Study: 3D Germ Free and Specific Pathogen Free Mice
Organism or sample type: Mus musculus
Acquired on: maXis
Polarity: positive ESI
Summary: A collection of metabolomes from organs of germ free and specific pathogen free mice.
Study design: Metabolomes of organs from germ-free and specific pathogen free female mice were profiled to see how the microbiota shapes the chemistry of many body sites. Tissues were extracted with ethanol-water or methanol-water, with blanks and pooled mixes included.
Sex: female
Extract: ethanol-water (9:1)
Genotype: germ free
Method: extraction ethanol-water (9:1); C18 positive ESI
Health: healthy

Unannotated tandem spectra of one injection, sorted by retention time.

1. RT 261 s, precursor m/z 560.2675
Mz 83.058 Int 17 / Mz 95.061 Int 15 / Mz 115.055 Int 17 / Mz 128.017 Int 19 / Mz 129.097 Int 20
Mz 160.096 Int 15 / Mz 160.947 Int 15 / Mz 185.095 Int 14 / Mz 199.142 Int 13 / Mz 209.136 Int 19
Mz 211.090 Int 15 / Mz 225.073 Int 15 / Mz 232.951 Int 19 / Mz 264.176 Int 19 / Mz 270.115 Int 23
Mz 274.850 Int 14 / Mz 308.137 Int 13 / Mz 311.713 Int 22 / Mz 313.147 Int 15 / Mz 338.171 Int 15
Mz 356.267 Int 13 / Mz 368.951 Int 16 / Mz 380.902 Int 13 / Mz 384.936 Int 18 / Mz 391.150 Int 13
Mz 395.238 Int 20 / Mz 428.107 Int 13 / Mz 432.837 Int 17 / Mz 435.235 Int 13 / Mz 462.252 Int 16
Mz 468.368 Int 18 / Mz 484.793 Int 18 / Mz 485.226 Int 13 / Mz 504.939 Int 13 / Mz 557.257 Int 16
Mz 560.262 Int 100

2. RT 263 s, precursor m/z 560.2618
Mz 140.067 Int 8 / Mz 152.053 Int 9 / Mz 154.096 Int 8 / Mz 174.139 Int 6 / Mz 199.145 Int 6
Mz 201.125 Int 11 / Mz 219.095 Int 7 / Mz 226.126 Int 6 / Mz 228.179 Int 8 / Mz 257.134 Int 8
Mz 264.137 Int 8 / Mz 265.191 Int 10 / Mz 296.158 Int 11 / Mz 302.150 Int 6 / Mz 324.207 Int 8
Mz 335.158 Int 9 / Mz 337.257 Int 11 / Mz 344.974 Int 6 / Mz 349.230 Int 8 / Mz 355.270 Int 7
Mz 366.139 Int 7 / Mz 442.297 Int 9 / Mz 448.249 Int 10 / Mz 457.233 Int 9 / Mz 480.283 Int 7
Mz 490.227 Int 12 / Mz 500.224 Int 8 / Mz 514.201 Int 8 / Mz 519.547 Int 7 / Mz 521.225 Int 6
Mz 524.229 Int 5 / Mz 535.195 Int 10 / Mz 536.264 Int 9 / Mz 540.215 Int 7 / Mz 558.215 Int 7
Mz 560.264 Int 100

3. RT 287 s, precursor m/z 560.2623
Mz 176.059 Int 10 / Mz 179.018 Int 7 / Mz 201.116 Int 9 / Mz 213.161 Int 10 / Mz 222.080 Int 7
Mz 251.177 Int 7 / Mz 263.043 Int 10 / Mz 329.104 Int 8 / Mz 337.259 Int 9 / Mz 353.003 Int 7
Mz 356.260 Int 7 / Mz 397.153 Int 9 / Mz 399.236 Int 10 / Mz 420.193 Int 10 / Mz 421.229 Int 7
Mz 451.808 Int 11 / Mz 462.079 Int 11 / Mz 462.267 Int 32 / Mz 463.273 Int 13 / Mz 464.264 Int 10
Mz 465.495 Int 11 / Mz 466.194 Int 7 / Mz 471.890 Int 7 / Mz 477.225 Int 7 / Mz 487.252 Int 11
Mz 504.216 Int 9 / Mz 508.295 Int 7 / Mz 516.181 Int 7 / Mz 522.225 Int 8 / Mz 528.141 Int 8
Mz 535.205 Int 7 / Mz 540.224 Int 7 / Mz 554.259 Int 16 / Mz 555.244 Int 8 / Mz 558.242 Int 21
Mz 560.260 Int 100

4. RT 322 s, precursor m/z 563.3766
Mz 102.054 Int 10 / Mz 112.992 Int 8 / Mz 133.971 Int 7 / Mz 135.002 Int 5 / Mz 162.046 Int 8
Mz 164.987 Int 11 / Mz 191.008 Int 7 / Mz 208.120 Int 9 / Mz 218.913 Int 9 / Mz 220.073 Int 6
Mz 233.996 Int 8 / Mz 237.056 Int 6 / Mz 249.921 Int 7 / Mz 250.025 Int 6 / Mz 251.042 Int 9
Mz 254.154 Int 6 / Mz 266.095 Int 9 / Mz 299.919 Int 11 / Mz 300.154 Int 7 / Mz 332.043 Int 5
Mz 340.867 Int 8 / Mz 378.026 Int 8 / Mz 387.237 Int 7 / Mz 394.891 Int 6 / Mz 397.217 Int 6
Mz 412.111 Int 6 / Mz 426.468 Int 7 / Mz 426.817 Int 7 / Mz 438.048 Int 6 / Mz 461.063 Int 6
Mz 463.063 Int 6 / Mz 491.412 Int 6 / Mz 501.030 Int 8 / Mz 545.287 Int 8 / Mz 555.425 Int 6
Mz 563.378 Int 100

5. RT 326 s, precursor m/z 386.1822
Mz 79.053 Int 15 / Mz 121.096 Int 14 / Mz 122.991 Int 12 / Mz 134.925 Int 17 / Mz 140.953 Int 13
Mz 144.977 Int 13 / Mz 158.103 Int 12 / Mz 173.010 Int 7 / Mz 177.119 Int 7 / Mz 197.083 Int 6
Mz 201.125 Int 8 / Mz 215.800 Int 15 / Mz 217.155 Int 21 / Mz 218.160 Int 10 / Mz 229.855 Int 10
Mz 232.072 Int 7 / Mz 233.190 Int 100 / Mz 233.241 Int 16 / Mz 234.191 Int 62 / Mz 235.202 Int 13
Mz 237.117 Int 12 / Mz 240.022 Int 10 / Mz 242.922 Int 12 / Mz 247.011 Int 17 / Mz 281.147 Int 8
Mz 292.264 Int 8 / Mz 295.006 Int 11 / Mz 317.195 Int 10 / Mz 321.062 Int 7 / Mz 335.205 Int 10
Mz 341.855 Int 10 / Mz 343.253 Int 10 / Mz 346.246 Int 7

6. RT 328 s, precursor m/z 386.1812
Mz 102.088 Int 4 / Mz 110.956 Int 9 / Mz 112.106 Int 7 / Mz 132.100 Int 8 / Mz 132.988 Int 7
Mz 133.064 Int 5 / Mz 149.011 Int 8 / Mz 159.021 Int 6 / Mz 161.093 Int 6 / Mz 170.946 Int 8
Mz 188.972 Int 8 / Mz 208.943 Int 7 / Mz 208.992 Int 4 / Mz 209.012 Int 7 / Mz 217.160 Int 19
Mz 224.966 Int 7 / Mz 226.914 Int 4 / Mz 232.918 Int 5 / Mz 233.188 Int 100 / Mz 233.239 Int 8
Mz 233.993 Int 3 / Mz 234.191 Int 17 / Mz 282.946 Int 10 / Mz 288.146 Int 9 / Mz 291.140 Int 8
Mz 347.090 Int 3 / Mz 347.164 Int 6 / Mz 348.921 Int 7

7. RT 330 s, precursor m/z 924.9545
Mz 329.256 Int 12 / Mz 337.268 Int 11 / Mz 423.355 Int 10 / Mz 484.312 Int 11 / Mz 489.717 Int 7
Mz 497.250 Int 8 / Mz 498.789 Int 11 / Mz 511.131 Int 8 / Mz 522.210 Int 11 / Mz 540.909 Int 9
Mz 573.860 Int 8 / Mz 618.397 Int 10 / Mz 640.636 Int 8 / Mz 650.261 Int 9 / Mz 677.948 Int 9
Mz 725.481 Int 13 / Mz 731.033 Int 8 / Mz 733.970 Int 10 / Mz 744.580 Int 10 / Mz 747.914 Int 9
Mz 755.867 Int 9 / Mz 756.725 Int 9 / Mz 779.478 Int 12 / Mz 795.268 Int 7 / Mz 805.064 Int 9
Mz 818.037 Int 9 / Mz 821.088 Int 11 / Mz 828.000 Int 12 / Mz 828.916 Int 8 / Mz 834.844 Int 7
Mz 863.137 Int 8 / Mz 885.934 Int 10 / Mz 899.016 Int 7 / Mz 922.008 Int 100 / Mz 922.158 Int 10
Mz 923.007 Int 53

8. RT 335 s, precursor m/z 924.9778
Mz 229.141 Int 9 / Mz 273.149 Int 7 / Mz 276.877 Int 5 / Mz 335.260 Int 4 / Mz 337.274 Int 11
Mz 338.271 Int 6 / Mz 345.093 Int 6 / Mz 383.954 Int 6 / Mz 473.160 Int 5 / Mz 547.001 Int 4
Mz 558.746 Int 6 / Mz 582.253 Int 5 / Mz 585.567 Int 9 / Mz 614.976 Int 4 / Mz 623.092 Int 5
Mz 681.047 Int 9 / Mz 685.276 Int 4 / Mz 710.932 Int 5 / Mz 733.131 Int 6 / Mz 745.877 Int 7
Mz 746.990 Int 6 / Mz 773.086 Int 5 / Mz 792.916 Int 8 / Mz 794.759 Int 6 / Mz 794.966 Int 5
Mz 804.867 Int 5 / Mz 805.233 Int 6 / Mz 855.132 Int 6 / Mz 865.007 Int 8 / Mz 877.287 Int 5
Mz 920.595 Int 6 / Mz 920.966 Int 7 / Mz 921.084 Int 5 / Mz 922.011 Int 100 / Mz 922.178 Int 6
Mz 923.011 Int 18

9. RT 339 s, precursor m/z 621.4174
Mz 89.065 Int 13 / Mz 134.969 Int 9 / Mz 141.996 Int 11 / Mz 151.015 Int 11 / Mz 151.152 Int 10
Mz 154.944 Int 11 / Mz 154.994 Int 13 / Mz 168.906 Int 9 / Mz 175.035 Int 11 / Mz 176.944 Int 10
Mz 194.020 Int 12 / Mz 195.037 Int 8 / Mz 213.982 Int 10 / Mz 224.966 Int 9 / Mz 227.127 Int 11
Mz 243.105 Int 9 / Mz 276.880 Int 9 / Mz 304.876 Int 9 / Mz 372.953 Int 8 / Mz 390.997 Int 13
Mz 393.971 Int 9 / Mz 398.021 Int 10 / Mz 413.954 Int 8 / Mz 424.897 Int 9 / Mz 426.874 Int 9
Mz 433.040 Int 13 / Mz 443.234 Int 9 / Mz 447.131 Int 10 / Mz 471.985 Int 13 / Mz 482.158 Int 11
Mz 519.008 Int 8 / Mz 540.003 Int 9 / Mz 555.715 Int 11 / Mz 601.032 Int 11 / Mz 608.334 Int 8
Mz 621.418 Int 100

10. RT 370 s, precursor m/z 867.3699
Mz 142.940 Int 3 / Mz 159.004 Int 3 / Mz 269.172 Int 3 / Mz 270.929 Int 3 / Mz 287.877 Int 4
Mz 320.845 Int 3 / Mz 437.070 Int 4 / Mz 437.188 Int 3 / Mz 439.242 Int 3 / Mz 450.141 Int 4
Mz 453.167 Int 100 / Mz 453.263 Int 3 / Mz 453.352 Int 3 / Mz 453.815 Int 3 / Mz 454.167 Int 34
Mz 454.428 Int 4 / Mz 455.166 Int 12 / Mz 456.170 Int 3 / Mz 461.464 Int 3 / Mz 467.109 Int 4
Mz 473.161 Int 4 / Mz 565.032 Int 4 / Mz 595.014 Int 3 / Mz 613.833 Int 3 / Mz 649.046 Int 3
Mz 677.276 Int 5 / Mz 693.151 Int 3 / Mz 732.819 Int 3

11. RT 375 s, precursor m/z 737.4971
Mz 116.913 Int 8 / Mz 135.124 Int 8 / Mz 146.985 Int 8 / Mz 175.140 Int 10 / Mz 216.882 Int 8
Mz 271.996 Int 11 / Mz 282.074 Int 11 / Mz 294.013 Int 9 / Mz 359.245 Int 9 / Mz 407.074 Int 8
Mz 419.110 Int 10 / Mz 430.178 Int 8 / Mz 437.193 Int 20 / Mz 437.278 Int 13 / Mz 438.199 Int 19
Mz 440.201 Int 8 / Mz 459.186 Int 9 / Mz 483.201 Int 8 / Mz 505.226 Int 11 / Mz 505.319 Int 10
Mz 521.937 Int 9 / Mz 526.128 Int 9 / Mz 564.229 Int 8 / Mz 568.861 Int 9 / Mz 573.117 Int 8
Mz 579.669 Int 9 / Mz 608.716 Int 9 / Mz 619.262 Int 8 / Mz 623.032 Int 8 / Mz 639.026 Int 9
Mz 648.245 Int 8 / Mz 653.534 Int 9 / Mz 658.004 Int 8 / Mz 696.205 Int 8 / Mz 700.218 Int 9
Mz 737.501 Int 100

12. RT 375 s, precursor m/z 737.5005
Mz 104.105 Int 9 / Mz 117.997 Int 7 / Mz 185.028 Int 7 / Mz 227.132 Int 6 / Mz 234.885 Int 7
Mz 237.099 Int 6 / Mz 317.173 Int 7 / Mz 332.905 Int 8 / Mz 371.966 Int 8 / Mz 393.923 Int 8
Mz 409.979 Int 7 / Mz 419.114 Int 8 / Mz 421.229 Int 7 / Mz 437.196 Int 21 / Mz 437.244 Int 9
Mz 438.193 Int 7 / Mz 439.201 Int 22 / Mz 466.044 Int 6 / Mz 472.084 Int 12 / Mz 483.013 Int 7
Mz 486.282 Int 6 / Mz 493.259 Int 7 / Mz 508.057 Int 7 / Mz 546.944 Int 7 / Mz 550.422 Int 8
Mz 570.953 Int 7 / Mz 575.041 Int 9 / Mz 599.249 Int 7 / Mz 622.992 Int 10 / Mz 625.018 Int 8
Mz 638.097 Int 7 / Mz 655.961 Int 7 / Mz 659.973 Int 6 / Mz 674.226 Int 7 / Mz 694.695 Int 8
Mz 737.499 Int 100

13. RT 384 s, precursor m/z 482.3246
Mz 86.091 Int 12 / Mz 136.075 Int 13 / Mz 138.926 Int 12 / Mz 148.825 Int 15 / Mz 177.015 Int 11
Mz 184.073 Int 100 / Mz 185.082 Int 21 / Mz 206.123 Int 15 / Mz 218.058 Int 14 / Mz 223.055 Int 9
Mz 225.165 Int 10 / Mz 226.824 Int 7 / Mz 236.090 Int 9 / Mz 237.108 Int 12 / Mz 274.893 Int 12
Mz 286.896 Int 15 / Mz 289.007 Int 11 / Mz 296.877 Int 10 / Mz 325.103 Int 12 / Mz 325.978 Int 12
Mz 336.984 Int 7 / Mz 349.155 Int 14 / Mz 369.146 Int 11 / Mz 369.181 Int 8 / Mz 379.704 Int 12
Mz 391.147 Int 12 / Mz 393.024 Int 13 / Mz 401.208 Int 13 / Mz 405.152 Int 6 / Mz 423.165 Int 9
Mz 433.015 Int 6 / Mz 447.189 Int 6 / Mz 448.186 Int 9 / Mz 467.272 Int 9

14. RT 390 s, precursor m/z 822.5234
Mz 104.062 Int 10 / Mz 104.107 Int 10 / Mz 146.983 Int 18 / Mz 184.075 Int 47 / Mz 186.187 Int 8
Mz 236.976 Int 9 / Mz 282.017 Int 8 / Mz 337.272 Int 10 / Mz 337.305 Int 10 / Mz 360.252 Int 9
Mz 372.135 Int 9 / Mz 385.272 Int 8 / Mz 387.221 Int 10 / Mz 398.088 Int 10 / Mz 411.188 Int 9
Mz 483.249 Int 47 / Mz 484.245 Int 13 / Mz 486.247 Int 10 / Mz 487.102 Int 9 / Mz 497.192 Int 8
Mz 504.298 Int 17 / Mz 507.256 Int 9 / Mz 507.856 Int 9 / Mz 520.331 Int 34 / Mz 521.338 Int 24
Mz 541.995 Int 10 / Mz 542.321 Int 100 / Mz 542.435 Int 13 / Mz 543.324 Int 48 / Mz 543.412 Int 10
Mz 544.333 Int 13 / Mz 566.321 Int 12 / Mz 590.333 Int 10 / Mz 626.272 Int 9 / Mz 710.206 Int 12
Mz 727.200 Int 10

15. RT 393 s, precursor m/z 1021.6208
Mz 104.106 Int 11 / Mz 184.026 Int 11 / Mz 184.072 Int 46 / Mz 263.237 Int 9 / Mz 309.234 Int 10
Mz 316.901 Int 10 / Mz 337.207 Int 11 / Mz 380.294 Int 10 / Mz 386.393 Int 13 / Mz 417.273 Int 11
Mz 439.222 Int 10 / Mz 460.293 Int 14 / Mz 478.293 Int 16 / Mz 483.244 Int 29 / Mz 500.272 Int 35
Mz 502.288 Int 19 / Mz 502.352 Int 10 / Mz 517.266 Int 11 / Mz 520.339 Int 100 / Mz 520.407 Int 11
Mz 521.343 Int 35 / Mz 521.470 Int 11 / Mz 522.262 Int 20 / Mz 524.271 Int 12 / Mz 531.500 Int 10
Mz 538.226 Int 11 / Mz 542.321 Int 68 / Mz 542.390 Int 20 / Mz 543.323 Int 20 / Mz 544.338 Int 68
Mz 545.344 Int 28 / Mz 548.272 Int 37 / Mz 590.323 Int 11 / Mz 591.305 Int 11 / Mz 592.253 Int 10
Mz 975.454 Int 10

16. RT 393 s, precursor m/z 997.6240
Mz 104.105 Int 12 / Mz 140.063 Int 5 / Mz 184.075 Int 11 / Mz 216.066 Int 9 / Mz 297.346 Int 7
Mz 337.265 Int 8 / Mz 344.182 Int 7 / Mz 353.171 Int 5 / Mz 365.121 Int 5 / Mz 422.716 Int 6
Mz 455.535 Int 5 / Mz 460.265 Int 6 / Mz 478.301 Int 12 / Mz 479.303 Int 12 / Mz 482.324 Int 5
Mz 489.440 Int 9 / Mz 500.280 Int 8 / Mz 503.190 Int 5 / Mz 507.256 Int 5 / Mz 515.956 Int 5
Mz 517.122 Int 6 / Mz 519.824 Int 6 / Mz 519.896 Int 5 / Mz 520.339 Int 100 / Mz 520.626 Int 5
Mz 521.341 Int 51 / Mz 521.443 Int 8 / Mz 522.252 Int 5 / Mz 522.344 Int 8 / Mz 524.274 Int 23
Mz 526.294 Int 7 / Mz 542.327 Int 5 / Mz 543.315 Int 5 / Mz 590.320 Int 8 / Mz 627.248 Int 6
Mz 752.123 Int 5

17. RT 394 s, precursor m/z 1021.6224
Mz 104.106 Int 7 / Mz 184.071 Int 5 / Mz 483.250 Int 5 / Mz 520.339 Int 100 / Mz 521.344 Int 49
Mz 522.346 Int 7 / Mz 542.320 Int 29 / Mz 543.323 Int 12 / Mz 544.335 Int 11 / Mz 545.339 Int 5
Mz 548.272 Int 5

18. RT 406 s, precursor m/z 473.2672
Mz 120.972 Int 5 / Mz 133.990 Int 6 / Mz 143.073 Int 5 / Mz 145.996 Int 5 / Mz 147.120 Int 4
Mz 164.003 Int 4 / Mz 195.001 Int 7 / Mz 211.096 Int 4 / Mz 218.860 Int 4 / Mz 243.229 Int 7
Mz 313.276 Int 15 / Mz 335.256 Int 4 / Mz 347.949 Int 3 / Mz 353.264 Int 5 / Mz 356.245 Int 4
Mz 357.153 Int 4 / Mz 366.984 Int 4 / Mz 369.215 Int 3 / Mz 371.219 Int 4 / Mz 377.156 Int 5
Mz 393.257 Int 4 / Mz 413.012 Int 6 / Mz 415.219 Int 22 / Mz 418.203 Int 4 / Mz 423.402 Int 7
Mz 427.038 Int 7 / Mz 427.272 Int 6 / Mz 430.813 Int 4 / Mz 432.118 Int 5 / Mz 433.233 Int 100
Mz 433.296 Int 16 / Mz 434.234 Int 17 / Mz 444.277 Int 3 / Mz 452.235 Int 5 / Mz 452.510 Int 4
Mz 467.203 Int 5

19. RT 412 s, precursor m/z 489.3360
Mz 95.084 Int 7 / Mz 129.027 Int 9 / Mz 151.005 Int 9 / Mz 184.072 Int 7 / Mz 191.098 Int 8
Mz 192.949 Int 8 / Mz 237.099 Int 13 / Mz 244.001 Int 12 / Mz 247.095 Int 12 / Mz 287.991 Int 9
Mz 291.194 Int 9 / Mz 294.920 Int 7 / Mz 305.129 Int 12 / Mz 307.070 Int 8 / Mz 313.273 Int 7
Mz 340.195 Int 11 / Mz 349.022 Int 7 / Mz 360.346 Int 7 / Mz 365.143 Int 11 / Mz 371.165 Int 7
Mz 383.151 Int 17 / Mz 384.172 Int 9 / Mz 401.165 Int 9 / Mz 403.169 Int 7 / Mz 413.015 Int 6
Mz 419.187 Int 9 / Mz 423.115 Int 10 / Mz 426.799 Int 10 / Mz 432.221 Int 8 / Mz 437.197 Int 7
Mz 438.122 Int 10 / Mz 438.188 Int 7 / Mz 439.182 Int 10 / Mz 453.288 Int 8 / Mz 478.324 Int 8
Mz 489.337 Int 100

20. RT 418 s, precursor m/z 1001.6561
Mz 104.107 Int 15 / Mz 184.078 Int 15 / Mz 234.033 Int 5 / Mz 391.832 Int 8 / Mz 480.309 Int 5
Mz 485.256 Int 8 / Mz 492.201 Int 8 / Mz 505.355 Int 6 / Mz 517.099 Int 7 / Mz 518.307 Int 7
Mz 518.556 Int 5 / Mz 519.317 Int 6 / Mz 522.354 Int 100 / Mz 522.448 Int 7 / Mz 523.211 Int 7
Mz 523.356 Int 52 / Mz 524.289 Int 5 / Mz 524.357 Int 12 / Mz 525.363 Int 7 / Mz 526.335 Int 5
Mz 526.367 Int 5 / Mz 527.179 Int 5 / Mz 544.339 Int 30 / Mz 545.339 Int 16 / Mz 546.360 Int 6
Mz 555.308 Int 6 / Mz 568.269 Int 10 / Mz 661.063 Int 7 / Mz 673.273 Int 7 / Mz 681.250 Int 7
Mz 744.906 Int 7 / Mz 771.347 Int 5 / Mz 891.363 Int 7 / Mz 899.059 Int 6 / Mz 941.436 Int 5
Mz 943.980 Int 5

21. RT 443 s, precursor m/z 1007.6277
Mz 184.071 Int 23 / Mz 293.704 Int 9 / Mz 332.982 Int 10 / Mz 341.302 Int 31 / Mz 342.311 Int 14
Mz 385.280 Int 11 / Mz 421.270 Int 14 / Mz 439.343 Int 9 / Mz 449.062 Int 9 / Mz 464.314 Int 12
Mz 465.318 Int 10 / Mz 466.332 Int 10 / Mz 478.325 Int 9 / Mz 482.325 Int 100 / Mz 482.392 Int 12
Mz 483.324 Int 76 / Mz 484.332 Int 18 / Mz 504.309 Int 18 / Mz 505.296 Int 10 / Mz 521.280 Int 9
Mz 522.370 Int 9 / Mz 524.371 Int 71 / Mz 525.375 Int 11 / Mz 526.293 Int 63 / Mz 526.378 Int 10
Mz 527.298 Int 29 / Mz 528.290 Int 10 / Mz 529.289 Int 9 / Mz 540.747 Int 11 / Mz 541.381 Int 9
Mz 547.378 Int 9 / Mz 570.265 Int 12 / Mz 726.633 Int 11 / Mz 866.540 Int 9 / Mz 883.008 Int 9
Mz 898.987 Int 9

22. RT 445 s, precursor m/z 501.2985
Mz 47.911 Int 5 / Mz 87.043 Int 5 / Mz 130.059 Int 4 / Mz 146.001 Int 5 / Mz 164.007 Int 5
Mz 167.141 Int 4 / Mz 194.973 Int 5 / Mz 204.184 Int 4 / Mz 206.194 Int 5 / Mz 230.790 Int 5
Mz 235.113 Int 8 / Mz 246.065 Int 5 / Mz 260.951 Int 6 / Mz 263.204 Int 6 / Mz 281.224 Int 5
Mz 293.009 Int 4 / Mz 321.989 Int 5 / Mz 327.290 Int 9 / Mz 335.296 Int 5 / Mz 336.189 Int 6
Mz 337.177 Int 5 / Mz 337.214 Int 5 / Mz 341.303 Int 10 / Mz 361.267 Int 9 / Mz 362.273 Int 4
Mz 381.294 Int 4 / Mz 410.982 Int 5 / Mz 427.206 Int 4 / Mz 443.257 Int 13 / Mz 443.330 Int 4
Mz 444.252 Int 4 / Mz 461.263 Int 100 / Mz 461.963 Int 4 / Mz 462.262 Int 18 / Mz 486.313 Int 4
Mz 495.240 Int 8

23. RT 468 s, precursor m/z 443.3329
Mz 121.090 Int 9 / Mz 136.079 Int 26 / Mz 147.154 Int 10 / Mz 155.011 Int 16 / Mz 161.134 Int 12
Mz 165.056 Int 12 / Mz 176.065 Int 10 / Mz 187.002 Int 10 / Mz 229.153 Int 11 / Mz 255.931 Int 10
Mz 261.132 Int 15 / Mz 283.964 Int 10 / Mz 299.193 Int 6 / Mz 301.115 Int 15 / Mz 313.280 Int 8
Mz 385.168 Int 14 / Mz 387.175 Int 9 / Mz 399.244 Int 11 / Mz 404.228 Int 11 / Mz 441.282 Int 7
Mz 441.357 Int 14 / Mz 443.332 Int 100

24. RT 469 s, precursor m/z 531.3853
Mz 80.947 Int 8 / Mz 124.935 Int 15 / Mz 155.011 Int 13 / Mz 164.928 Int 9 / Mz 189.013 Int 12
Mz 191.148 Int 5 / Mz 210.129 Int 9 / Mz 214.017 Int 11 / Mz 224.019 Int 9 / Mz 242.275 Int 8
Mz 245.059 Int 8 / Mz 259.019 Int 6 / Mz 262.003 Int 10 / Mz 269.032 Int 7 / Mz 285.265 Int 8
Mz 314.098 Int 9 / Mz 316.155 Int 6 / Mz 333.109 Int 7 / Mz 344.148 Int 6 / Mz 356.144 Int 7
Mz 371.166 Int 14 / Mz 378.068 Int 9 / Mz 399.010 Int 5 / Mz 402.153 Int 8 / Mz 405.220 Int 6
Mz 413.214 Int 11 / Mz 442.176 Int 10 / Mz 489.339 Int 5 / Mz 507.202 Int 10 / Mz 511.339 Int 8
Mz 514.183 Int 10 / Mz 517.013 Int 10 / Mz 531.388 Int 100

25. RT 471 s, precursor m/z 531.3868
Mz 123.119 Int 6 / Mz 127.014 Int 8 / Mz 160.038 Int 8 / Mz 164.931 Int 12 / Mz 165.125 Int 8
Mz 170.943 Int 6 / Mz 170.974 Int 8 / Mz 176.992 Int 10 / Mz 201.049 Int 8 / Mz 206.992 Int 9
Mz 242.279 Int 8 / Mz 249.159 Int 9 / Mz 280.864 Int 8 / Mz 303.226 Int 10 / Mz 312.198 Int 7
Mz 312.269 Int 12 / Mz 315.156 Int 7 / Mz 321.187 Int 7 / Mz 352.253 Int 9 / Mz 361.208 Int 7
Mz 377.145 Int 7 / Mz 385.237 Int 6 / Mz 412.996 Int 5 / Mz 424.958 Int 6 / Mz 431.045 Int 9
Mz 432.412 Int 5 / Mz 435.779 Int 9 / Mz 454.170 Int 6 / Mz 459.327 Int 9 / Mz 470.898 Int 6
Mz 473.278 Int 6 / Mz 482.010 Int 5 / Mz 495.395 Int 5 / Mz 505.275 Int 5 / Mz 507.923 Int 5
Mz 531.388 Int 100

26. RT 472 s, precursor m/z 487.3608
Mz 88.951 Int 11 / Mz 91.065 Int 5 / Mz 121.029 Int 14 / Mz 121.105 Int 9 / Mz 127.021 Int 9
Mz 135.136 Int 10 / Mz 148.995 Int 11 / Mz 149.935 Int 7 / Mz 151.023 Int 7 / Mz 163.152 Int 10
Mz 176.068 Int 7 / Mz 183.041 Int 10 / Mz 187.005 Int 7 / Mz 189.128 Int 5 / Mz 230.130 Int 8
Mz 245.072 Int 10 / Mz 255.201 Int 8 / Mz 257.894 Int 5 / Mz 277.179 Int 9 / Mz 281.221 Int 6
Mz 293.176 Int 7 / Mz 315.227 Int 5 / Mz 318.170 Int 7 / Mz 327.297 Int 6 / Mz 331.026 Int 7
Mz 337.014 Int 9 / Mz 337.286 Int 9 / Mz 363.285 Int 9 / Mz 363.315 Int 8 / Mz 371.159 Int 7
Mz 409.224 Int 8 / Mz 427.213 Int 7 / Mz 480.824 Int 7 / Mz 480.963 Int 6 / Mz 485.263 Int 7
Mz 487.362 Int 100

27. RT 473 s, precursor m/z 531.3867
Mz 127.048 Int 9 / Mz 132.096 Int 11 / Mz 133.087 Int 8 / Mz 142.948 Int 10 / Mz 148.995 Int 6
Mz 149.021 Int 9 / Mz 155.019 Int 8 / Mz 158.964 Int 8 / Mz 163.093 Int 10 / Mz 164.925 Int 22
Mz 170.980 Int 10 / Mz 179.034 Int 9 / Mz 231.047 Int 10 / Mz 244.148 Int 8 / Mz 256.040 Int 8
Mz 256.992 Int 9 / Mz 268.879 Int 10 / Mz 271.106 Int 5 / Mz 289.092 Int 7 / Mz 291.229 Int 10
Mz 314.183 Int 10 / Mz 315.188 Int 10 / Mz 335.060 Int 8 / Mz 346.021 Int 6 / Mz 351.251 Int 7
Mz 372.255 Int 12 / Mz 383.168 Int 10 / Mz 388.224 Int 10 / Mz 396.137 Int 8 / Mz 463.384 Int 6
Mz 478.334 Int 7 / Mz 485.158 Int 8 / Mz 513.287 Int 7 / Mz 524.672 Int 8 / Mz 528.353 Int 6
Mz 531.389 Int 100

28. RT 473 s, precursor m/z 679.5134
Mz 158.906 Int 7 / Mz 163.002 Int 8 / Mz 176.069 Int 8 / Mz 194.112 Int 8 / Mz 227.205 Int 8
Mz 243.106 Int 8 / Mz 265.221 Int 7 / Mz 283.074 Int 11 / Mz 286.890 Int 9 / Mz 306.904 Int 9
Mz 329.993 Int 6 / Mz 349.171 Int 8 / Mz 349.275 Int 7 / Mz 350.276 Int 9 / Mz 351.250 Int 100
Mz 351.310 Int 7 / Mz 352.254 Int 39 / Mz 353.266 Int 23 / Mz 353.310 Int 8 / Mz 356.366 Int 8
Mz 425.266 Int 8 / Mz 426.263 Int 8 / Mz 444.165 Int 9 / Mz 476.063 Int 10 / Mz 533.051 Int 6
Mz 555.234 Int 10 / Mz 561.537 Int 12 / Mz 610.126 Int 7 / Mz 617.455 Int 9 / Mz 619.556 Int 8
Mz 624.325 Int 7 / Mz 629.366 Int 9 / Mz 638.973 Int 7 / Mz 659.235 Int 8 / Mz 677.163 Int 6
Mz 677.413 Int 14

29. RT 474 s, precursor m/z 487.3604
Mz 94.068 Int 7 / Mz 133.094 Int 5 / Mz 156.987 Int 5 / Mz 162.140 Int 4 / Mz 179.047 Int 4
Mz 209.099 Int 4 / Mz 215.077 Int 5 / Mz 215.127 Int 6 / Mz 239.081 Int 4 / Mz 245.071 Int 6
Mz 247.230 Int 6 / Mz 260.904 Int 6 / Mz 279.081 Int 5 / Mz 289.244 Int 4 / Mz 298.046 Int 6
Mz 298.238 Int 5 / Mz 303.099 Int 4 / Mz 304.127 Int 4 / Mz 310.291 Int 5 / Mz 318.872 Int 3
Mz 319.149 Int 4 / Mz 363.282 Int 4 / Mz 365.037 Int 4 / Mz 367.190 Int 12 / Mz 391.312 Int 4
Mz 397.265 Int 4 / Mz 404.185 Int 5 / Mz 411.221 Int 6 / Mz 426.282 Int 5 / Mz 427.207 Int 5
Mz 436.149 Int 3 / Mz 438.206 Int 5 / Mz 444.277 Int 3 / Mz 483.137 Int 3 / Mz 485.267 Int 4
Mz 487.359 Int 100

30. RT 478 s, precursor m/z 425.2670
Mz 93.070 Int 13 / Mz 95.083 Int 10 / Mz 130.048 Int 11 / Mz 130.998 Int 9 / Mz 141.076 Int 6
Mz 148.118 Int 12 / Mz 161.129 Int 9 / Mz 169.037 Int 18 / Mz 201.162 Int 9 / Mz 313.281 Int 6
Mz 324.330 Int 7 / Mz 343.165 Int 9 / Mz 381.287 Int 8 / Mz 396.825 Int 5 / Mz 420.316 Int 5
Mz 421.956 Int 6 / Mz 423.125 Int 9 / Mz 423.194 Int 10 / Mz 423.673 Int 5 / Mz 425.266 Int 100

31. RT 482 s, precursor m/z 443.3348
Mz 77.919 Int 8 / Mz 95.083 Int 12 / Mz 132.021 Int 4 / Mz 162.011 Int 9 / Mz 204.998 Int 9
Mz 232.036 Int 9 / Mz 236.035 Int 6 / Mz 269.224 Int 7 / Mz 313.274 Int 4 / Mz 314.274 Int 6
Mz 334.195 Int 8 / Mz 340.189 Int 12 / Mz 343.191 Int 7 / Mz 349.160 Int 7 / Mz 361.208 Int 8
Mz 377.265 Int 8 / Mz 441.333 Int 4 / Mz 443.334 Int 100

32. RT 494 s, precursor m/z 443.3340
Mz 98.981 Int 10 / Mz 123.042 Int 14 / Mz 132.105 Int 15 / Mz 135.002 Int 15 / Mz 135.120 Int 13
Mz 136.075 Int 7 / Mz 137.082 Int 11 / Mz 151.955 Int 6 / Mz 154.129 Int 9 / Mz 160.031 Int 11
Mz 165.049 Int 8 / Mz 168.068 Int 8 / Mz 175.009 Int 10 / Mz 181.091 Int 13 / Mz 182.079 Int 9
Mz 183.035 Int 12 / Mz 197.053 Int 9 / Mz 207.957 Int 6 / Mz 235.202 Int 11 / Mz 256.011 Int 5
Mz 263.137 Int 13 / Mz 295.157 Int 15 / Mz 306.315 Int 10 / Mz 317.182 Int 10 / Mz 321.198 Int 7
Mz 323.192 Int 11 / Mz 331.214 Int 8 / Mz 359.178 Int 10 / Mz 374.867 Int 10 / Mz 418.118 Int 13
Mz 432.528 Int 8 / Mz 443.333 Int 100

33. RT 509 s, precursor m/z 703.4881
Mz 182.178 Int 5 / Mz 184.073 Int 18 / Mz 184.094 Int 6 / Mz 185.079 Int 5 / Mz 189.084 Int 5
Mz 239.120 Int 6 / Mz 243.084 Int 5 / Mz 255.134 Int 6 / Mz 288.970 Int 7 / Mz 329.249 Int 8
Mz 341.296 Int 6 / Mz 347.257 Int 5 / Mz 349.215 Int 6 / Mz 354.259 Int 6 / Mz 362.266 Int 6
Mz 369.238 Int 7 / Mz 370.140 Int 6 / Mz 370.186 Int 5 / Mz 371.099 Int 6 / Mz 371.162 Int 5
Mz 371.238 Int 11 / Mz 373.213 Int 100 / Mz 373.286 Int 8 / Mz 374.214 Int 47 / Mz 375.109 Int 10
Mz 375.283 Int 5 / Mz 377.288 Int 9 / Mz 380.953 Int 6 / Mz 391.344 Int 6 / Mz 393.292 Int 6
Mz 427.285 Int 6 / Mz 442.097 Int 6 / Mz 456.091 Int 7 / Mz 482.066 Int 6 / Mz 554.980 Int 7
Mz 701.366 Int 6

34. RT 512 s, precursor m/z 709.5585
Mz 351.249 Int 4 / Mz 353.266 Int 100 / Mz 354.269 Int 19 / Mz 355.272 Int 4 / Mz 379.282 Int 72
Mz 380.283 Int 22

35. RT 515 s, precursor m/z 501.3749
Mz 90.062 Int 11 / Mz 93.087 Int 13 / Mz 123.948 Int 10 / Mz 132.102 Int 11 / Mz 142.952 Int 13
Mz 144.064 Int 10 / Mz 147.052 Int 12 / Mz 151.147 Int 9 / Mz 165.114 Int 12 / Mz 166.094 Int 11
Mz 173.133 Int 13 / Mz 176.060 Int 15 / Mz 204.843 Int 16 / Mz 205.176 Int 11 / Mz 239.169 Int 12
Mz 249.061 Int 13 / Mz 250.232 Int 10 / Mz 269.240 Int 8 / Mz 283.116 Int 12 / Mz 299.089 Int 9
Mz 318.995 Int 8 / Mz 322.206 Int 11 / Mz 335.176 Int 14 / Mz 339.205 Int 9 / Mz 341.143 Int 15
Mz 351.093 Int 9 / Mz 353.122 Int 10 / Mz 357.194 Int 11 / Mz 363.166 Int 9 / Mz 411.268 Int 9
Mz 431.089 Int 11 / Mz 457.275 Int 11 / Mz 458.317 Int 14 / Mz 472.049 Int 9 / Mz 480.343 Int 14
Mz 501.375 Int 100

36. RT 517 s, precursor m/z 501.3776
Mz 128.065 Int 18 / Mz 131.083 Int 8 / Mz 135.085 Int 15 / Mz 140.069 Int 16 / Mz 143.057 Int 11
Mz 152.153 Int 9 / Mz 169.056 Int 10 / Mz 171.032 Int 10 / Mz 188.102 Int 11 / Mz 191.030 Int 14
Mz 207.129 Int 15 / Mz 220.055 Int 11 / Mz 223.127 Int 10 / Mz 232.988 Int 15 / Mz 245.025 Int 13
Mz 256.265 Int 12 / Mz 279.134 Int 9 / Mz 305.137 Int 8 / Mz 307.175 Int 10 / Mz 334.176 Int 10
Mz 343.245 Int 10 / Mz 349.204 Int 10 / Mz 362.190 Int 10 / Mz 376.242 Int 11 / Mz 379.310 Int 8
Mz 393.371 Int 15 / Mz 401.129 Int 12 / Mz 405.816 Int 9 / Mz 414.286 Int 14 / Mz 441.219 Int 8
Mz 457.289 Int 13 / Mz 467.320 Int 9 / Mz 498.269 Int 11 / Mz 499.335 Int 10 / Mz 499.376 Int 17
Mz 501.377 Int 100

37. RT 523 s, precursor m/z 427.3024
Mz 80.954 Int 8 / Mz 85.103 Int 14 / Mz 121.099 Int 10 / Mz 127.075 Int 11 / Mz 129.066 Int 13
Mz 141.128 Int 17 / Mz 165.161 Int 11 / Mz 171.128 Int 12 / Mz 190.986 Int 8 / Mz 209.073 Int 9
Mz 211.009 Int 10 / Mz 241.052 Int 12 / Mz 274.057 Int 14 / Mz 296.213 Int 10 / Mz 315.124 Int 9
Mz 317.135 Int 11 / Mz 320.169 Int 9 / Mz 324.332 Int 10 / Mz 333.275 Int 11 / Mz 335.290 Int 7
Mz 347.157 Int 11 / Mz 371.162 Int 10 / Mz 371.293 Int 9 / Mz 387.218 Int 8 / Mz 421.389 Int 5
Mz 425.296 Int 19 / Mz 427.299 Int 100

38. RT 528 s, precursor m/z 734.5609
Mz 80.948 Int 6 / Mz 97.072 Int 7 / Mz 133.087 Int 9 / Mz 135.004 Int 11 / Mz 184.074 Int 100
Mz 185.076 Int 15 / Mz 200.950 Int 5 / Mz 265.936 Int 8 / Mz 329.205 Int 8 / Mz 329.840 Int 5
Mz 335.285 Int 7 / Mz 337.166 Int 8 / Mz 379.274 Int 6 / Mz 389.309 Int 6 / Mz 399.061 Int 7
Mz 405.303 Int 8 / Mz 407.106 Int 8 / Mz 412.939 Int 9 / Mz 418.813 Int 7 / Mz 427.313 Int 6
Mz 441.160 Int 6 / Mz 465.233 Int 6 / Mz 485.253 Int 6 / Mz 506.682 Int 5 / Mz 507.188 Int 5
Mz 539.208 Int 8 / Mz 549.402 Int 5 / Mz 559.070 Int 7 / Mz 567.311 Int 5 / Mz 592.600 Int 7
Mz 597.180 Int 7 / Mz 601.513 Int 5 / Mz 667.666 Int 6 / Mz 687.332 Int 6 / Mz 715.449 Int 8
Mz 734.567 Int 11

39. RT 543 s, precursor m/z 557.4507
Mz 87.045 Int 3 / Mz 109.909 Int 4 / Mz 181.082 Int 3 / Mz 202.028 Int 4 / Mz 205.020 Int 4
Mz 249.114 Int 4 / Mz 260.124 Int 3 / Mz 272.928 Int 3 / Mz 301.210 Int 100 / Mz 302.214 Int 23
Mz 311.348 Int 3 / Mz 347.935 Int 3 / Mz 417.402 Int 4 / Mz 433.267 Int 3 / Mz 475.047 Int 5
Mz 502.931 Int 3 / Mz 554.436 Int 4 / Mz 555.238 Int 3 / Mz 555.376 Int 3

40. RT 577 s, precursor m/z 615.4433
Mz 86.096 Int 17 / Mz 87.043 Int 10 / Mz 89.060 Int 11 / Mz 117.092 Int 9 / Mz 133.091 Int 9
Mz 163.907 Int 9 / Mz 176.110 Int 15 / Mz 205.915 Int 12 / Mz 215.027 Int 9 / Mz 223.088 Int 8
Mz 227.127 Int 7 / Mz 263.882 Int 9 / Mz 325.207 Int 10 / Mz 363.091 Int 10 / Mz 368.956 Int 11
Mz 387.272 Int 8 / Mz 397.385 Int 8 / Mz 399.276 Int 9 / Mz 399.339 Int 7 / Mz 409.726 Int 14
Mz 439.259 Int 11 / Mz 454.119 Int 8 / Mz 465.778 Int 18 / Mz 468.872 Int 9 / Mz 478.329 Int 11
Mz 525.263 Int 8 / Mz 546.364 Int 7 / Mz 552.066 Int 9 / Mz 579.397 Int 7 / Mz 596.392 Int 9
Mz 596.659 Int 8 / Mz 612.385 Int 10 / Mz 613.474 Int 9 / Mz 613.516 Int 7 / Mz 613.882 Int 8
Mz 615.448 Int 100
